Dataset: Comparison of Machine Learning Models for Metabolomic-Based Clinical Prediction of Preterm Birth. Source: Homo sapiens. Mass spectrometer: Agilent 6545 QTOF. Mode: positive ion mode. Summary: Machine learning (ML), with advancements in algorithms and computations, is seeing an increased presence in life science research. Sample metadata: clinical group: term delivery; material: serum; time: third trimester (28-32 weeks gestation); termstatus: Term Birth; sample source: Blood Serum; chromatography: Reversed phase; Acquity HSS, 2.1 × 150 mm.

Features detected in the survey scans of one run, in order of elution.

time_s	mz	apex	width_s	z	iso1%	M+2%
564	78.999	3.7e2	4	-	-	-
564	170.096	3.7e2	3	-	-	-
564	438.196	3.3e2	6	-	-	-
565	197.593	4.5e2	3	-	-	-
565	265.215	3.3e2	2	-	-	-
566	665.443	1.3e3	12	-	-	-
566	439.229	1.1e3	3	-	-	-
566	234.185	5.8e2	4	-	-	-
566	227.101	6.4e2	4	-	-	-
566	315.682	4.3e2	2	-	-	-
566	299.106	3.6e2	2	-	-	-
566	393.123	3.2e2	2	-	-	-
566	401.174	2.0e3	3	1	18	-
566	366.164	1.8e3	4	-	-	-
566	336.195	1.7e3	3	2	41	-
566	259.168	1.4e3	4	1	23	-
566	220.133	1.3e3	3	-	-	-
566	178.088	1.1e3	4	-	-	-
566	217.158	9.3e2	4	-	-	-
566	228.101	7.0e2	5	-	-	-
566	421.118	6.7e2	3	-	-	-
566	157.575	5.8e2	3	-	-	-
566	231.174	5.0e2	2	-	-	-
566	418.163	4.9e2	4	-	-	-
566	229.099	4.0e2	4	-	-	-
566	381.190	3.2e2	2	-	-	-
566	419.149	3.2e2	2	-	-	-
567	551.383	1.0e3	2	-	-	-
567	573.365	8.9e2	3	1	42	-
567	360.147	7.6e2	4	-	-	-
567	329.208	7.0e2	5	-	-	-
567	291.156	6.3e2	4	-	-	-
567	258.080	5.6e2	5	-	-	-
567	57.069	5.4e2	4	-	-	-
567	279.193	4.4e2	5	-	-	-
567	453.275	4.1e2	2	-	-	-
567	434.149	3.8e2	2	-	-	-
567	325.176	3.4e2	3	-	-	-
567	305.208	1.1e3	17	-	-	-
567	211.126	3.7e2	2	-	-	-
567	367.169	5.5e2	5	-	-	-
567	485.145	5.0e2	3	-	-	-
567	666.446	4.6e2	12	-	-	-
567	100.956	3.5e2	6	-	-	-
568	367.208	5.9e2	4	-	-	-
568	247.166	3.7e2	22	-	-	-
568	502.838	3.8e2	6	-	-	-
568	372.346	1.4e3	5	-	-	-
568	505.315	7.6e2	14	2	60	-
568	295.187	4.8e2	8	-	-	-
568	89.008	3.8e2	32	-	-	-
568	186.981	3.5e2	5	-	-	-
570	249.182	1.8e3	6	-	-	-
570	387.270	3.6e2	4	-	-	-
571	480.825	4.1e2	11	-	-	-
571	277.177	3.9e2	5	-	-	-
571	332.138	8.5e2	4	-	-	-
571	310.156	5.2e2	4	-	-	-
571	350.127	3.3e2	2	-	-	-
571	483.303	9.8e2	12	-	-	-
571	359.218	7.9e2	4	-	-	-
572	341.207	1.9e3	4	1	22	-
572	215.582	4.9e2	3	-	-	-
572	317.172	4.1e2	3	-	-	-
573	483.804	5.7e2	14	-	-	-
573	279.646	1.8e3	5	2	30	-
573	621.417	1.5e3	11	1	33	-
574	92.503	3.7e2	6	-	-	-
574	200.201	6.3e2	5	-	-	-
574	458.811	5.6e2	14	-	-	-
574	461.289	1.3e3	12	2	48	-
575	482.323	5.2e2	5	-	-	-
575	544.338	1.1e3	5	1	28	-
575	383.166	4.6e2	8	-	-	-
575	566.320	3.9e2	4	-	-	-
576	186.981	3.2e2	2	-	-	-
576	291.647	5.1e2	4	-	-	-
576	299.182	4.8e2	3	-	-	-
577	279.156	7.2e2	4	-	-	-
577	168.578	3.8e2	2	-	-	-
577	307.224	3.2e2	7	-	-	-
578	284.331	1.2e3	12	1	26	-
578	600.376	3.8e2	9	-	-	-
578	313.096	6.6e2	4	-	-	-
578	250.179	6.6e2	28	-	-	-
578	258.623	5.4e2	4	-	-	-
578	335.218	4.9e2	7	-	-	-
578	311.126	4.0e2	3	-	-	-
578	285.101	3.4e2	2	-	-	-
579	478.291	1.9e3	4	1	30	-
579	363.177	3.7e2	3	-	-	-
579	359.219	3.4e2	3	-	-	-
579	423.199	3.2e2	2	-	-	-
579	453.244	1.8e3	3	1	20	-
579	500.273	6.8e2	4	-	-	-
579	235.168	4.8e2	4	-	-	-
579	105.953	3.6e2	4	-	-	-
579	291.231	1.4e3	4	1	28	-
579	179.107	1.2e3	3	-	-	-
579	157.083	7.6e2	73	-	-	-
579	123.044	5.1e2	3	-	-	-
579	605.385	4.8e2	6	-	-	-
580	89.008	3.9e2	6	-	-	-
580	271.137	3.8e2	6	-	-	-
580	367.172	3.7e2	5	-	-	-
580	572.435	3.5e2	5	-	-	-
580	335.160	3.4e2	5	-	-	-
580	577.391	1.6e3	10	1	30	-
580	502.291	1.4e3	4	1	32	-
580	439.276	1.3e3	10	-	-	-
580	270.623	3.6e2	2	-	-	-
580	425.213	3.3e2	5	-	-	-
580	485.309	3.2e2	5	-	-	-
581	436.799	6.0e2	14	-	-	-
581	524.273	4.9e2	4	-	-	-
581	439.778	6.2e2	13	-	-	-
582	100.956	3.6e2	12	-	-	-
582	293.150	3.5e2	2	-	-	-
582	578.864	3.5e2	8	-	-	-
582	347.218	5.5e2	7	-	-	-
583	92.503	3.5e2	6	-	-	-
583	568.337	8.2e2	5	-	-	-
583	200.201	7.6e2	4	-	-	-
583	104.107	1.8e3	4	-	-	-
583	287.632	9.7e2	4	-	-	-
583	287.130	8.1e2	5	-	-	-
583	289.631	7.3e2	5	-	-	-
583	604.290	6.8e2	7	-	-	-
583	627.297	4.2e2	4	-	-	-
583	619.255	3.9e2	6	-	-	-
584	288.633	1.2e3	5	2	53	-
584	539.312	9.8e2	4	2	46	-
584	610.307	6.8e2	4	-	-	-
584	299.218	5.9e2	6	-	-	-
584	140.068	1.4e3	5	-	-	-
584	414.786	3.9e2	15	-	-	-
584	578.363	5.7e2	11	-	-	-
584	811.537	4.0e2	12	-	-	-
584	551.312	3.5e2	3	-	-	-
585	300.633	3.3e2	3	-	-	-
585	291.647	1.9e3	5	2	37	-
585	417.263	1.3e3	12	2	40	-
585	291.192	7.9e2	6	-	-	-
585	398.362	3.4e2	2	-	-	-
586	314.341	3.9e2	8	-	-	-
586	255.175	4.6e2	3	-	-	-
586	553.871	3.9e2	8	-	-	-
586	311.146	3.5e2	12	-	-	-
587	219.196	1.0e3	4	-	-	-
587	339.191	4.3e2	4	-	-	-
587	273.110	1.8e3	4	1	14	-
587	236.221	5.0e2	3	-	-	-
587	327.214	3.3e2	3	-	-	-
588	533.364	1.5e3	8	1	27	-
588	307.166	7.9e2	4	-	-	-
588	325.176	3.7e2	3	-	-	-
588	556.349	6.0e2	14	2	77	-
588	68.495	3.9e2	2	-	-	-
589	92.005	3.5e2	4	-	-	-
589	347.161	1.1e3	4	1	31	-
589	767.510	7.5e2	11	-	-	-
589	352.198	3.2e2	3	-	-	-
590	454.291	4.8e2	3	-	-	-
590	279.195	9.5e2	4	-	-	-
590	347.181	3.4e2	2	-	-	-
590	534.838	5.0e2	14	-	-	-
591	395.752	5.0e2	10	-	-	-
591	295.189	3.7e2	3	-	-	-
591	202.591	3.5e2	4	-	-	-
591	768.514	3.1e2	7	-	-	-
591	263.198	5.9e2	5	-	-	-
591	738.503	3.4e2	4	-	-	-
592	395.250	1.2e3	11	-	-	-
592	534.337	8.2e2	12	-	-	-
592	737.500	7.6e2	8	-	-	-
592	319.224	5.9e2	32	-	-	-
594	267.647	1.1e3	4	-	-	-
594	531.858	4.2e2	10	-	-	-
594	224.164	3.3e2	5	-	-	-
594	140.952	4.5e2	76	-	-	-
594	373.237	3.5e2	4	-	-	-
595	518.320	1.3e3	5	1	30	-
595	512.825	6.0e2	13	-	-	-
595	105.953	3.9e2	14	-	-	-
596	512.323	1.1e3	12	-	-	-
596	268.148	3.6e2	4	-	-	-
596	723.485	1.2e3	11	1	33	-
596	509.846	5.9e2	12	2	55	-
597	317.208	4.4e2	6	-	-	-
597	315.194	1.1e3	3	-	-	-
597	218.106	7.5e2	4	-	-	-
597	368.218	5.2e2	3	-	-	-
597	435.134	4.4e2	3	-	-	-
597	382.403	3.4e2	9	-	-	-
597	274.180	1.3e3	3	-	-	-
597	489.338	9.0e2	8	1	39	-
597	400.125	8.5e2	3	-	-	-
597	197.594	8.2e2	3	-	-	-
597	236.095	3.7e2	4	-	-	-
597	718.529	3.3e2	4	-	-	-
